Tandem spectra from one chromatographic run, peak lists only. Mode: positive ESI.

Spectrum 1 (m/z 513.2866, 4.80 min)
    89.061 11
    133.088 14
    144.080 7
    166.093 5
    177.114 9
    188.106 3
    189.048 3
    197.080 2
    207.057 3
    221.141 3
    233.073 3
    240.115 2
    251.084 3
    277.099 5
    496.604 3
    511.280 41
    511.614 25
    513.286 100

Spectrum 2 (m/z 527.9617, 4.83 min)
    89.061 9
    102.067 2
    123.044 3
    133.088 16
    144.078 11
    166.092 5
    177.114 11
    188.104 2
    209.081 3
    221.139 3
    233.068 3
    251.086 4
    267.121 3
    277.100 4
    525.290 3
    525.955 31
    526.290 28
    527.961 100

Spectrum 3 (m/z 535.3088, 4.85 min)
    89.060 73
    102.068 10
    124.083 10
    131.068 8
    133.087 100
    134.091 9
    137.062 8
    144.078 56
    152.060 9
    166.091 35
    174.075 8
    177.114 66
    188.104 15
    210.118 8
    221.140 16
    233.075 7
    525.294 8
    532.616 10

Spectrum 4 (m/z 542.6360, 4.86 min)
    80.055 3
    89.061 14
    123.042 3
    124.082 2
    133.087 24
    144.078 9
    166.090 4
    177.113 13
    188.103 2
    209.078 3
    221.139 4
    233.069 2
    277.098 3
    481.264 3
    525.294 2
    540.631 30
    540.963 23
    542.636 100

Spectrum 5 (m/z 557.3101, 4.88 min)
    80.056 2
    89.060 14
    123.042 2
    124.081 2
    133.087 17
    134.090 2
    144.077 7
    146.096 2
    166.091 7
    177.112 12
    188.106 2
    209.079 2
    221.139 5
    277.098 2
    393.212 2
    555.303 23
    555.638 16
    557.310 100

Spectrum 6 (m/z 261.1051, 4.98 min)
    101.057 25
    112.988 39
    139.000 25
    147.080 24
    156.089 27
    158.994 29
    175.024 30
    259.109 100

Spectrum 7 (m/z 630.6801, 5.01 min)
    80.052 7
    87.041 9
    89.057 63
    102.064 19
    124.076 16
    133.081 100
    144.072 24
    146.089 11
    155.094 8
    166.084 16
    177.106 49
    178.109 7
    188.097 10
    221.130 11
    393.200 7
    437.222 8
    628.652 14
    628.990 10

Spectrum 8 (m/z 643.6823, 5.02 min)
    73.026 6
    87.041 9
    89.056 63
    102.064 16
    124.077 24
    131.065 7
    133.081 100
    144.072 29
    146.088 19
    155.093 7
    166.085 18
    177.106 52
    178.108 6
    188.096 11
    210.109 7
    221.130 17
    437.218 9
    569.295 7

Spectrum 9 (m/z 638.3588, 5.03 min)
    73.026 15
    80.051 14
    87.041 17
    89.056 69
    102.063 37
    113.054 5
    117.086 7
    124.075 33
    131.065 5
    133.080 100
    134.084 10
    144.071 9
    146.086 9
    155.092 11
    166.082 9
    177.104 34
    178.107 5
    221.128 8

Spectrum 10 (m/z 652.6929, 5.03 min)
    73.025 8
    80.051 13
    87.040 11
    89.056 62
    102.063 29
    124.075 27
    131.064 8
    133.080 100
    134.083 6
    144.070 10
    146.087 16
    155.092 11
    166.083 10
    175.089 4
    177.104 44
    210.107 4
    221.129 9
    649.987 4

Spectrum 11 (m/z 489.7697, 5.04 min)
    73.025 34
    80.051 18
    87.040 16
    89.056 85
    90.058 6
    102.063 27
    123.035 10
    124.075 25
    133.080 100
    134.082 7
    137.052 8
    144.070 7
    146.086 10
    177.104 35
    197.068 8
    209.069 17
    221.130 7
    261.098 10

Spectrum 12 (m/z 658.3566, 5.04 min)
    73.026 7
    87.040 8
    89.056 69
    102.062 16
    124.076 21
    131.064 8
    133.080 100
    134.084 11
    144.070 26
    146.088 17
    155.092 10
    166.083 21
    175.089 7
    177.105 69
    188.094 11
    221.129 12
    437.218 8
    481.243 7

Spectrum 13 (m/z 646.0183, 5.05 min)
    73.026 18
    89.056 59
    102.063 18
    103.034 15
    124.075 21
    133.080 100
    144.070 38
    146.088 13
    166.082 12
    175.091 13
    177.105 59
    195.091 11
    197.067 10
    209.068 11
    221.126 15
    329.141 10
    643.324 19
    643.655 20

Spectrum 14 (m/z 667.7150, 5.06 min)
    73.027 13
    80.052 10
    87.041 13
    89.057 67
    102.064 28
    117.087 5
    124.076 30
    131.066 5
    133.082 100
    134.084 7
    144.074 7
    146.089 9
    155.094 15
    166.084 7
    175.091 6
    177.107 45
    188.097 5
    221.131 6

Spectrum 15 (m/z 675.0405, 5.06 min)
    87.041 8
    89.057 66
    102.064 27
    124.076 22
    133.082 100
    134.085 7
    144.072 31
    146.089 22
    155.096 10
    166.085 21
    175.091 8
    177.107 52
    188.095 7
    210.111 7
    221.131 16
    672.680 10
    673.014 9
    673.349 10

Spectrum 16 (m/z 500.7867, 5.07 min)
    73.027 8
    80.052 4
    87.042 3
    89.057 27
    102.065 13
    124.076 7
    133.082 23
    177.107 11
    261.101 100
    262.106 13

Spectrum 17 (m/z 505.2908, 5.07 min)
    73.026 11
    80.052 7
    87.039 7
    89.057 47
    102.064 15
    124.076 18
    131.066 10
    133.082 69
    144.070 9
    146.089 11
    177.106 20
    261.102 100
    262.105 17
    265.129 6
    267.113 19
    393.196 7
    437.228 7
    481.241 8

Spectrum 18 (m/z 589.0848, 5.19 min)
    73.026 26
    80.052 20
    87.041 17
    89.057 86
    102.064 42
    117.087 6
    124.076 33
    131.066 7
    133.081 100
    134.084 5
    144.072 8
    146.088 14
    155.094 8
    166.085 7
    177.106 39
    221.130 8
    464.201 8
    465.208 7

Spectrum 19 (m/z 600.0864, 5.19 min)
    73.026 17
    80.052 14
    87.041 13
    89.057 77
    102.064 35
    117.087 5
    124.076 35
    131.065 5
    133.081 100
    134.084 7
    144.071 12
    146.089 16
    155.094 11
    166.085 7
    168.101 5
    177.105 41
    188.096 4
    221.131 9

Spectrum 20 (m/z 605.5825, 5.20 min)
    73.026 14
    80.052 11
    87.041 12
    89.057 61
    102.064 23
    124.076 28
    133.081 100
    134.084 8
    144.072 25
    146.088 13
    166.084 17
    177.106 48
    188.096 8
    221.130 11
    437.219 7
    481.242 7
    525.267 7
    569.293 6

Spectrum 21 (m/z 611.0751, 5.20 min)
    73.026 15
    80.052 11
    87.041 12
    89.057 64
    102.064 32
    124.076 30
    131.065 6
    133.081 100
    134.084 6
    144.072 14
    146.088 16
    155.093 10
    166.084 10
    168.101 5
    177.105 42
    188.096 6
    221.131 10
    611.068 17

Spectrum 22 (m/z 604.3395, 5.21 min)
    73.026 21
    80.052 11
    87.041 13
    89.056 81
    102.064 30
    124.076 38
    133.081 100
    134.084 8
    144.071 25
    146.088 16
    155.093 10
    166.083 16
    177.105 50
    188.096 10
    221.130 11
    437.220 9
    481.240 7
    525.270 7

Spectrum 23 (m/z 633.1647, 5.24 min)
    73.032 18
    80.058 16
    87.049 16
    89.064 74
    102.073 36
    111.078 4
    117.097 7
    124.087 34
    131.076 6
    133.093 100
    134.096 7
    144.084 9
    146.101 14
    155.107 10
    166.099 4
    175.105 4
    177.121 43
    221.150 7

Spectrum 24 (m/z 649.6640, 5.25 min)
    73.033 11
    80.059 10
    87.049 11
    89.064 63
    102.073 25
    124.087 26
    133.093 100
    144.084 27
    146.101 19
    155.107 8
    166.099 23
    168.115 8
    177.121 56
    188.113 11
    210.126 8
    221.150 14
    481.286 8
    613.372 8

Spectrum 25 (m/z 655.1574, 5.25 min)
    73.032 9
    80.059 9
    87.049 10
    89.064 58
    102.073 27
    124.087 31
    131.077 7
    133.093 100
    134.096 6
    144.084 16
    146.101 18
    155.107 11
    166.099 13
    168.115 7
    177.121 46
    188.113 8
    221.149 11
    655.149 32

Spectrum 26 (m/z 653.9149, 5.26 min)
    73.032 15
    80.059 15
    87.049 14
    89.064 66
    102.073 37
    117.097 6
    124.087 34
    131.077 6
    133.093 100
    134.096 6
    144.084 11
    146.101 15
    155.107 9
    166.099 8
    168.116 5
    177.121 43
    188.113 5
    221.149 9

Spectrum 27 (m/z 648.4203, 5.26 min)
    73.033 10
    80.059 12
    87.048 11
    89.064 65
    102.072 28
    124.087 31
    131.076 6
    133.093 100
    134.096 7
    144.084 21
    146.101 16
    155.106 8
    166.098 16
    177.121 48
    188.113 11
    221.149 11
    481.286 6
    613.372 6

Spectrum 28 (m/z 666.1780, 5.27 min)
    73.032 16
    80.058 12
    87.048 16
    89.064 68
    102.072 33
    117.096 6
    124.086 29
    131.076 7
    133.092 100
    134.095 6
    144.083 11
    146.100 17
    155.106 10
    166.097 9
    168.114 5
    175.104 5
    177.119 42
    221.148 10

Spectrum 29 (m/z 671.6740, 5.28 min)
    73.032 11
    80.058 10
    87.048 12
    89.064 70
    102.072 32
    117.097 6
    124.086 30
    131.075 7
    133.092 100
    144.083 27
    146.100 15
    155.106 8
    166.097 18
    168.114 6
    177.120 48
    188.111 10
    210.126 6
    221.148 14

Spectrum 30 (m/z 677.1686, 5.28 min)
    73.032 13
    80.058 12
    87.048 13
    89.064 56
    102.072 29
    124.086 32
    131.076 5
    133.092 100
    134.095 6
    144.083 11
    146.100 17
    155.106 11
    166.097 9
    168.113 6
    175.104 5
    177.120 44
    188.111 6
    221.148 11

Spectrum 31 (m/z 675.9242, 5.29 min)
    73.032 15
    80.058 13
    87.048 15
    89.064 68
    102.072 33
    117.096 6
    124.086 34
    131.075 7
    133.092 100
    134.095 6
    144.083 8
    146.100 17
    155.105 10
    166.097 7
    168.114 4
    177.120 40
    188.112 5
    221.148 8

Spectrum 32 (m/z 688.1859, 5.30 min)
    73.031 15
    80.057 11
    87.047 15
    89.063 68
    102.071 30
    117.095 6
    124.085 32
    131.074 8
    133.090 100
    134.093 7
    144.081 11
    146.098 18
    155.104 11
    166.095 8
    175.101 5
    177.118 45
    188.109 5
    221.145 11

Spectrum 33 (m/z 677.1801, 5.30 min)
    73.031 15
    80.057 13
    87.047 14
    89.063 65
    102.071 34
    113.064 4
    117.095 5
    124.084 35
    131.074 5
    133.090 100
    134.094 7
    144.081 8
    146.098 15
    155.104 10
    166.095 9
    175.101 5
    177.117 43
    221.144 8

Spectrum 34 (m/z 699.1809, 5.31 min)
    73.031 12
    80.057 10
    87.047 13
    89.063 58
    102.071 29
    124.084 33
    131.074 7
    133.090 100
    134.094 6
    144.081 13
    146.098 15
    155.104 12
    166.095 10
    168.112 5
    175.101 5
    177.118 46
    188.109 7
    221.145 10

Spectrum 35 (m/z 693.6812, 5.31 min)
    73.031 11
    80.057 12
    87.047 15
    89.063 62
    102.071 28
    124.084 34
    131.074 6
    133.090 100
    134.093 6
    144.082 20
    146.098 14
    155.104 9
    166.095 16
    168.112 6
    177.118 44
    188.109 11
    210.123 6
    221.145 9

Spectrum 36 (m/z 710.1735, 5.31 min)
    73.031 9
    80.057 9
    87.047 12
    89.063 56
    102.071 27
    124.085 33
    131.074 8
    133.090 100
    134.094 7
    144.081 12
    146.098 17
    155.104 11
    166.095 11
    168.112 7
    177.118 47
    188.109 8
    221.145 10
    710.171 25

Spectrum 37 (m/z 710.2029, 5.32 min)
    73.031 14
    80.058 11
    87.047 16
    89.063 68
    102.071 30
    117.095 6
    124.085 32
    131.074 7
    133.091 100
    134.094 6
    144.082 11
    146.099 18
    155.105 11
    166.096 9
    168.113 6
    177.118 44
    188.110 6
    221.146 10

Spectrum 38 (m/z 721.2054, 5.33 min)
    73.031 11
    80.058 9
    87.047 12
    89.063 58
    102.071 27
    117.095 6
    124.085 32
    131.075 7
    133.090 100
    134.094 7
    144.082 13
    146.099 19
    155.104 11
    166.096 10
    168.113 6
    177.118 45
    188.109 6
    221.145 11

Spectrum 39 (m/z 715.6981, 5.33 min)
    73.031 13
    80.058 9
    87.048 15
    89.063 66
    102.071 27
    117.095 7
    124.085 32
    131.074 7
    133.090 100
    134.093 7
    144.082 17
    146.099 19
    155.105 13
    166.096 18
    168.113 6
    177.118 50
    188.110 12
    221.145 12

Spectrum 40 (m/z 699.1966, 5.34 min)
    73.032 15
    80.057 14
    87.047 12
    89.063 59
    90.067 6
    102.071 30
    117.095 6
    124.085 34
    131.074 7
    133.091 100
    134.094 10
    144.081 15
    146.099 20
    155.104 10
    166.096 8
    168.114 6
    177.118 50
    221.146 9

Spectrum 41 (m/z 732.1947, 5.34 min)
    73.031 10
    80.058 9
    87.047 13
    89.063 56
    102.071 28
    124.085 32
    131.075 7
    133.091 100
    134.094 6
    144.082 11
    146.099 19
    155.104 11
    166.096 9
    168.113 7
    177.118 47
    188.110 6
    221.146 11
    732.188 13

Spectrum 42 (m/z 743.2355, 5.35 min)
    73.032 12
    80.059 10
    87.049 15
    89.064 63
    102.073 29
    117.097 7
    124.087 30
    131.077 8
    133.093 100
    134.096 7
    144.085 10
    146.101 18
    155.107 12
    166.098 8
    168.116 6
    175.105 6
    177.121 45
    221.150 11

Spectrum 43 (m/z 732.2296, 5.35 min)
    73.032 10
    80.059 12
    87.049 14
    89.064 59
    102.073 29
    113.066 5
    117.097 6
    124.087 34
    131.077 7
    133.093 100
    134.096 5
    144.084 10
    146.102 20
    155.107 13
    166.099 9
    177.121 43
    188.113 6
    221.150 10

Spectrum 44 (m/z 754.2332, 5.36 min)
    73.032 9
    80.059 9
    87.049 13
    89.065 57
    102.073 25
    117.097 7
    124.087 31
    131.077 8
    133.093 100
    134.096 6
    144.084 11
    146.101 19
    155.107 12
    166.099 9
    168.115 6
    175.105 5
    177.121 48
    221.150 11

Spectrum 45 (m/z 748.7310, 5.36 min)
    73.032 11
    80.059 12
    87.049 15
    89.065 63
    102.073 32
    117.097 8
    124.087 33
    131.077 8
    133.093 100
    144.085 18
    146.102 19
    155.107 8
    166.098 16
    168.116 8
    175.105 6
    177.121 50
    188.113 9
    221.150 13

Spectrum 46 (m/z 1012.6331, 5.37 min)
    87.048 5
    89.065 23
    102.073 4
    124.087 5
    133.093 47
    144.084 13
    146.101 5
    166.099 14
    175.104 4
    177.122 23
    188.113 11
    210.127 6
    221.149 8
    232.141 5
    1010.295 5
    1010.634 10
    1010.966 9
    1012.631 100

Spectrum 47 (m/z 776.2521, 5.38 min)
    73.032 9
    80.059 8
    87.048 13
    89.064 55
    102.073 24
    117.096 7
    124.087 29
    131.076 7
    133.092 100
    134.096 6
    144.084 10
    146.101 18
    155.106 12
    166.098 9
    168.115 7
    177.121 46
    188.112 6
    221.149 11

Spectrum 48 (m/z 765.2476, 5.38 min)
    73.032 9
    80.059 10
    87.049 13
    89.064 55
    102.073 29
    117.097 6
    124.087 31
    131.077 7
    133.092 100
    134.096 6
    144.084 10
    146.101 20
    155.106 13
    166.098 7
    168.115 6
    175.104 6
    177.120 45
    221.149 10

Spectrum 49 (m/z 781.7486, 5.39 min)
    73.032 9
    80.059 8
    87.048 13
    89.064 58
    102.072 23
    117.096 7
    124.086 32
    131.076 7
    133.092 100
    144.084 18
    146.101 17
    155.106 11
    166.098 16
    168.115 7
    175.104 6
    177.121 49
    188.112 10
    221.149 12

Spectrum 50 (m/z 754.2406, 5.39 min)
    73.032 11
    80.058 12
    87.049 15
    89.064 59
    102.072 34
    113.066 6
    117.097 7
    124.087 35
    131.077 7
    133.092 100
    134.096 9
    144.083 11
    146.101 20
    155.106 11
    166.098 6
    168.115 9
    177.121 44
    221.148 8

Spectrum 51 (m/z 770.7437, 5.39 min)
    73.032 10
    80.059 12
    87.049 15
    89.064 60
    102.073 28
    117.096 7
    124.087 31
    131.075 8
    133.092 100
    134.095 6
    144.084 16
    146.101 18
    155.106 13
    166.098 13
    168.115 7
    177.120 46
    188.112 8
    221.149 13

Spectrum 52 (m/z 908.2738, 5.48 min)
    80.053 7
    87.042 14
    89.058 55
    102.066 21
    117.088 9
    124.078 27
    131.067 8
    133.083 100
    134.086 7
    144.074 12
    146.091 18
    155.095 12
    166.086 11
    168.104 8
    175.092 10
    177.108 48
    188.099 9
    221.133 14

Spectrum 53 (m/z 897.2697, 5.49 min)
    73.027 6
    87.042 15
    89.058 50
    102.066 23
    117.088 9
    124.078 27
    131.067 8
    133.083 100
    134.087 6
    144.074 12
    146.091 19
    155.096 11
    166.086 11
    168.104 8
    175.092 8
    177.108 48
    188.100 7
    221.134 12

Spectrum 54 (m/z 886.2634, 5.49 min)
    73.028 7
    80.053 7
    87.042 12
    89.058 45
    102.065 22
    117.089 8
    124.078 28
    131.067 9
    133.083 100
    134.086 7
    144.074 8
    146.091 19
    155.096 11
    166.087 11
    168.103 7
    177.108 42
    188.099 7
    221.133 12

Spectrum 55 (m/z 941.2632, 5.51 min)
    73.025 7
    87.040 16
    89.055 52
    102.062 18
    113.053 7
    117.085 10
    124.074 25
    131.063 9
    133.079 100
    144.069 14
    146.086 18
    155.091 10
    166.082 14
    168.098 8
    175.087 9
    177.103 52
    188.093 9
    221.126 16

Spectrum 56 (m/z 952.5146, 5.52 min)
    87.039 13
    89.055 46
    102.062 17
    117.085 9
    124.074 25
    131.064 8
    133.079 100
    134.082 7
    144.069 14
    146.086 19
    155.091 10
    166.081 16
    168.098 7
    175.087 8
    177.103 52
    188.093 9
    210.105 7
    221.126 14

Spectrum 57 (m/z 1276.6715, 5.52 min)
    87.039 10
    89.055 32
    117.085 6
    131.063 7
    133.078 85
    144.069 15
    159.093 7
    166.081 18
    175.086 9
    177.103 46
    188.093 12
    210.105 8
    221.127 11
    232.117 6
    265.152 5
    1274.669 8
    1275.000 13
    1276.669 100

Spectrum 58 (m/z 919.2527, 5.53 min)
    87.039 16
    89.055 48
    102.062 22
    113.054 8
    117.085 12
    124.075 22
    131.063 12
    133.079 100
    144.069 17
    146.086 17
    155.090 11
    166.081 18
    168.098 8
    175.087 8
    177.103 58
    188.094 11
    210.106 9
    221.127 21

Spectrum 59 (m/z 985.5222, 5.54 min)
    87.039 11
    89.055 48
    102.061 14
    117.084 10
    124.073 22
    131.062 9
    133.078 100
    134.081 7
    144.068 14
    146.085 15
    155.089 10
    166.080 18
    168.097 7
    175.085 8
    177.101 53
    188.092 12
    210.104 8
    221.125 16

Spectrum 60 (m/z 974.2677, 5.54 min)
    87.039 14
    89.054 56
    102.061 18
    117.084 11
    124.073 20
    131.062 9
    133.078 100
    144.068 17
    146.085 21
    155.090 11
    166.079 20
    168.097 10
    175.085 9
    177.101 57
    188.091 12
    210.104 7
    221.124 16
    232.115 8

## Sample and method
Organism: Homo sapiens
Instrument: maXis
Study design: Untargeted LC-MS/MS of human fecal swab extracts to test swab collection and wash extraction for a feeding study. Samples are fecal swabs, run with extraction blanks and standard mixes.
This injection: method: C18 RP-UHPLC, positive ESI, Bruker maXis Impact HD; extract: 90% ethanol, resuspended in 50% methanol; material: feces (swab extract)
Title: feeding study
MassIVE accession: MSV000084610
